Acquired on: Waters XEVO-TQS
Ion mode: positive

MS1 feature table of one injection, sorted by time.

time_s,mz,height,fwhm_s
359,446.077,1.3e7,45
359,490.181,1.2e7,9
360,339.813,1.3e7,10
362,533.901,1.3e7,14
362,144.811,1.2e7,8
363,268.498,1.2e7,10
364,799.919,1.5e7,37
364,610.201,1.3e7,21
365,799.535,1.4e7,11
365,799.599,1.4e7,84
366,609.561,1.2e7,40
367,358.249,1.3e7,43
367,542.286,1.1e7,7
368,751.146,1.3e7,13
369,305.692,1.4e7,12
369,710.246,1.3e7,9
370,621.978,1.3e7,33
374,542.094,1.3e7,15
374,534.477,1.3e7,9
376,430.393,1.2e7,11
377,402.419,1.3e7,12
377,542.350,1.3e7,8
377,578.452,1.2e7,22
377,490.373,1.1e7,7
379,144.811,1.5e7,24
379,357.161,1.3e7,13
379,401.971,1.2e7,12
380,534.349,1.5e7,92
380,799.471,1.4e7,143
380,577.812,1.4e7,17
380,622.362,1.4e7,9
381,533.773,1.3e7,8
382,402.035,1.4e7,133
383,799.535,1.4e7,16
384,445.885,1.4e7,51
384,490.245,1.4e7,9
384,490.053,1.3e7,48
384,609.689,1.3e7,11
384,402.355,1.3e7,15
386,761.131,1.6e7,36
386,252.429,1.3e7,8
387,161.649,1.4e7,21
387,542.286,1.2e7,10
388,609.625,1.4e7,8
388,686.499,1.3e7,11
388,761.259,1.3e7,12
388,446.141,1.2e7,8
390,686.371,1.6e7,154
392,686.755,1.4e7,7
394,239.818,1.5e7,23
395,446.013,1.3e7,7
396,750.890,1.4e7,35
398,750.762,1.5e7,39
398,487.813,1.4e7,27
399,761.195,1.6e7,72
399,750.826,1.4e7,10
399,358.249,1.4e7,11
400,683.362,1.5e7,135
400,459.839,1.4e7,34
400,144.875,1.3e7,10
401,798.383,1.5e7,150
401,446.141,1.3e7,8
402,686.435,1.3e7,28
403,751.210,1.2e7,9
404,577.748,1.2e7,7
406,798.319,1.3e7,10
407,402.099,1.5e7,25
408,445.821,1.4e7,19
410,145.067,1.3e7,7
411,402.419,1.4e7,13
411,144.811,1.3e7,7
412,446.013,1.4e7,27
412,239.818,1.4e7,23
412,610.073,1.4e7,7
413,402.227,1.5e7,153
414,761.067,1.6e7,157
415,144.939,1.4e7,11
415,710.054,1.3e7,13
415,402.355,1.3e7,11
416,402.099,1.5e7,29
416,621.786,1.3e7,10
419,709.990,1.4e7,9
419,430.329,1.2e7,9
421,357.097,1.3e7,8
422,750.634,1.4e7,8
422,799.087,1.2e7,7
423,180.535,1.4e7,13
424,362.730,1.6e7,11
424,534.477,1.4e7,5
424,118.049,1.3e7,7
424,240.522,1.3e7,10
425,577.748,1.3e7,25
425,683.362,1.3e7,5
425,326.498,1.3e7,17
426,118.177,1.5e7,7
427,402.163,1.5e7,167
427,162.289,1.4e7,7
427,343.782,1.4e7,5
429,144.875,1.5e7,20
429,402.291,1.5e7,79
430,751.210,1.6e7,19
430,140.137,1.5e7,10
430,489.797,1.4e7,9
430,326.626,1.3e7,8
431,268.434,1.5e7,7
431,709.990,1.5e7,12
431,710.182,1.4e7,15
431,665.888,1.4e7,11
433,430.329,1.3e7,12
435,710.118,1.5e7,46
435,430.714,1.4e7,21
435,621.786,1.4e7,13
435,534.477,1.3e7,12
436,430.457,1.3e7,15
436,445.885,1.3e7,49
436,430.393,1.3e7,19
438,533.709,1.3e7,12
439,750.634,1.6e7,54
439,750.570,1.4e7,15
439,401.907,1.3e7,10
440,402.291,1.3e7,8
441,162.289,1.3e7,8
443,144.811,1.4e7,10
445,489.797,1.4e7,8
446,344.038,1.5e7,14
447,250.381,1.6e7,15
447,342.181,1.5e7,32
447,268.434,1.4e7,10
447,326.561,1.4e7,14
447,445.949,1.4e7,9
447,326.433,1.4e7,17
448,665.824,1.4e7,5
449,144.939,1.5e7,33
449,401.971,1.5e7,17
450,709.990,1.4e7,10
450,326.305,1.3e7,5
450,710.054,1.3e7,12
451,326.626,1.3e7,13
451,359.018,1.3e7,9
453,343.654,1.6e7,43
453,343.718,1.6e7,105
454,761.131,1.5e7,15
454,709.925,1.3e7,17
454,179.382,1.2e7,9
455,326.369,1.4e7,11
457,343.590,1.5e7,33
457,343.526,1.3e7,8
457,145.195,1.3e7,4
457,445.885,1.3e7,16
458,446.141,1.4e7,19
458,534.477,1.4e7,21
459,430.393,1.4e7,12
459,162.289,1.4e7,7
460,117.857,1.6e7,8
460,144.683,1.4e7,23
461,340.133,1.5e7,34
461,402.227,1.4e7,34
462,402.035,1.6e7,11
462,533.709,1.4e7,11
462,402.291,1.4e7,8
462,710.374,1.4e7,21
463,339.365,1.6e7,48
463,709.990,1.6e7,84
463,326.946,1.5e7,28
463,324.385,1.4e7,5
464,149.996,1.6e7,7
464,326.626,1.6e7,69
464,150.189,1.6e7,7
464,751.274,1.5e7,17
465,344.038,1.6e7,12
465,326.754,1.5e7,33
465,401.971,1.4e7,19
465,326.882,1.4e7,19
465,446.333,1.4e7,9
465,145.195,1.4e7,10
466,446.269,1.5e7,14
466,750.570,1.5e7,17
466,621.722,1.4e7,9
466,445.949,1.4e7,29
469,325.089,1.3e7,16
470,402.099,1.4e7,11
471,359.594,1.5e7,12
471,327.010,1.4e7,13
472,322.913,1.5e7,15
473,489.797,1.6e7,95
473,666.464,1.4e7,12
474,326.498,1.6e7,84
474,754.218,1.5e7,7
474,181.239,1.5e7,5
475,446.205,1.5e7,64
475,754.090,1.3e7,10
476,685.347,1.5e7,16
476,709.862,1.5e7,20
476,236.168,1.4e7,8
477,344.038,1.4e7,8
477,757.355,1.3e7,9
478,322.592,1.5e7,60
478,118.369,1.3e7,8
478,323.041,1.2e7,8
479,240.010,1.5e7,46
481,161.584,1.6e7,74
481,446.077,1.6e7,145
481,445.885,1.6e7,61
481,665.824,1.5e7,72
481,709.925,1.4e7,69
482,326.690,1.5e7,108
483,710.246,1.5e7,54
484,754.154,1.6e7,85
484,339.365,1.5e7,28
486,326.882,1.4e7,48
486,327.074,1.3e7,8
487,145.195,1.5e7,50
487,753.962,1.4e7,64
487,751.210,1.4e7,15
487,622.554,1.3e7,11
488,234.184,1.5e7,52
488,754.410,1.4e7,5
488,326.369,1.4e7,13
489,162.289,1.5e7,24
489,324.321,1.4e7,16
489,343.590,1.3e7,43
489,402.227,1.3e7,9
489,343.654,1.3e7,46
490,233.480,1.6e7,74
490,402.099,1.3e7,13
493,402.291,1.4e7,44
493,486.981,1.3e7,8
494,236.168,1.5e7,58
496,685.923,1.4e7,8
496,665.760,1.3e7,46
496,344.038,1.2e7,14
496,163.953,1.2e7,7
497,710.310,1.6e7,79
497,322.656,1.5e7,59
497,322.400,1.2e7,11
499,322.913,1.6e7,55
499,144.747,1.5e7,121
499,144.683,1.5e7,57
500,322.977,1.4e7,33
500,487.173,1.4e7,13
501,402.099,1.5e7,35
501,322.528,1.5e7,64
501,709.798,1.2e7,10
502,388.144,1.6e7,11
502,578.580,1.5e7,11
502,709.862,1.5e7,50
502,325.089,1.4e7,36
504,326.433,1.5e7,34
504,534.541,1.4e7,39
504,666.528,1.4e7,35
505,446.269,1.5e7,29
505,326.946,1.5e7,33
505,144.619,1.3e7,39
505,334.692,1.2e7,10
507,622.490,1.5e7,101
507,446.333,1.4e7,49
508,446.141,1.6e7,69
508,387.952,1.3e7,17
508,150.381,1.3e7,19
508,402.355,1.3e7,14
509,235.464,1.4e7,42
509,388.016,1.3e7,35
509,401.907,1.2e7,11
510,144.555,1.3e7,12
510,487.237,1.2e7,8
510,486.917,1.2e7,7
511,666.464,1.6e7,36
511,162.289,1.4e7,42
511,753.898,1.3e7,31
513,149.804,1.6e7,55
513,666.400,1.6e7,102
513,710.438,1.4e7,46
513,401.971,1.3e7,13
514,754.026,1.6e7,64
514,149.676,1.3e7,29
514,759.467,1.2e7,17
514,163.953,1.1e7,24
516,457.727,1.3e7,17
516,252.365,1.2e7,10
516,343.974,1.2e7,7
517,180.727,1.6e7,62
517,622.554,1.4e7,27
517,322.464,1.1e7,17
517,750.634,1.1e7,10
519,710.054,1.6e7,83
519,754.218,1.6e7,57
519,710.374,1.5e7,67
521,117.793,1.5e7,58
522,326.433,1.4e7,35
522,326.946,1.1e7,8
522,388.464,1.0e7,12
523,754.282,1.4e7,61
523,334.692,1.3e7,16
525,709.733,1.2e7,13
525,344.038,1.2e7,14
526,180.663,1.6e7,62
526,446.397,1.5e7,44
526,665.696,1.3e7,4
526,622.618,1.2e7,8
526,180.599,1.1e7,12
526,750.634,1.1e7,5
528,358.313,1.1e7,11
529,577.684,1.6e7,47
529,578.580,1.4e7,35
529,267.410,1.3e7,19
529,164.145,1.2e7,13
530,179.382,1.4e7,31
530,401.907,1.3e7,17
531,710.502,1.2e7,13
531,358.377,1.1e7,10
532,117.729,1.3e7,28
532,240.458,1.1e7,10
533,402.227,1.4e7,35
533,709.798,1.3e7,28
533,798.191,1.1e7,10
534,489.733,1.6e7,61
534,621.722,1.5e7,64
534,490.501,1.5e7,36
534,754.346,1.3e7,42
534,235.464,1.2e7,8
535,534.477,1.6e7,74
535,754.410,1.5e7,37
535,751.210,1.3e7,10
535,322.592,1.2e7,9
537,402.355,1.2e7,20
538,326.818,1.3e7,20
543,325.089,1.6e7,11
546,322.721,1.6e7,91
547,322.977,1.5e7,25
549,322.592,1.5e7,9
552,322.785,1.6e7,95
553,343.590,1.6e7,9
553,612.185,1.6e7,8
554,324.385,1.6e7,83
597,798.767,1.6e7,16
597,687.523,1.5e7,8
626,613.273,1.6e7,10
640,268.370,1.6e7,10
655,268.370,1.6e7,29
656,268.050,1.6e7,10
658,239.754,1.6e7,7
662,535.373,1.6e7,10
662,402.227,1.6e7,7
665,268.434,1.5e7,9
666,487.941,1.5e7,8
671,239.754,1.6e7,10
676,402.099,1.6e7,11
677,609.305,1.6e7,26
681,570.771,1.6e7,14
681,569.939,1.4e7,4
685,761.131,1.5e7,12
685,268.434,1.5e7,14
686,402.035,1.3e7,9
688,761.067,1.5e7,19
688,326.113,1.5e7,9
690,267.986,1.4e7,4
691,516.746,1.4e7,9
693,571.283,1.5e7,7
695,609.305,1.4e7,9
696,326.561,1.5e7,19
699,687.267,1.6e7,39
701,570.771,1.5e7,16
702,760.939,1.4e7,8
705,268.306,1.5e7,35
705,485.700,1.5e7,11
706,538.254,1.3e7,13
709,487.941,1.4e7,17
709,240.586,1.4e7,10
709,571.411,1.4e7,21
711,538.190,1.4e7,13
711,542.670,1.3e7,14
713,268.178,1.6e7,27
714,326.177,1.6e7,35
714,570.003,1.5e7,21
714,761.131,1.3e7,4
717,402.483,1.3e7,38
720,488.069,1.2e7,11
723,401.971,1.4e7,20
723,326.049,1.3e7,22
727,542.670,1.4e7,9
727,537.805,1.3e7,10
731,457.663,1.6e7,10
732,834.290,1.5e7,33
732,613.209,1.4e7,20
735,687.203,1.5e7,22
736,268.434,1.4e7,17
737,326.561,1.4e7,20
737,488.069,1.4e7,4
737,325.985,1.3e7,7
738,485.700,1.5e7,42
738,267.986,1.5e7,9
739,834.354,1.3e7,9
741,488.325,1.3e7,8
742,516.746,1.5e7,26
743,761.067,1.4e7,11
744,612.825,1.4e7,12
745,687.267,1.4e7,8
746,239.754,1.5e7,16
746,760.939,1.5e7,8
746,240.586,1.4e7,13
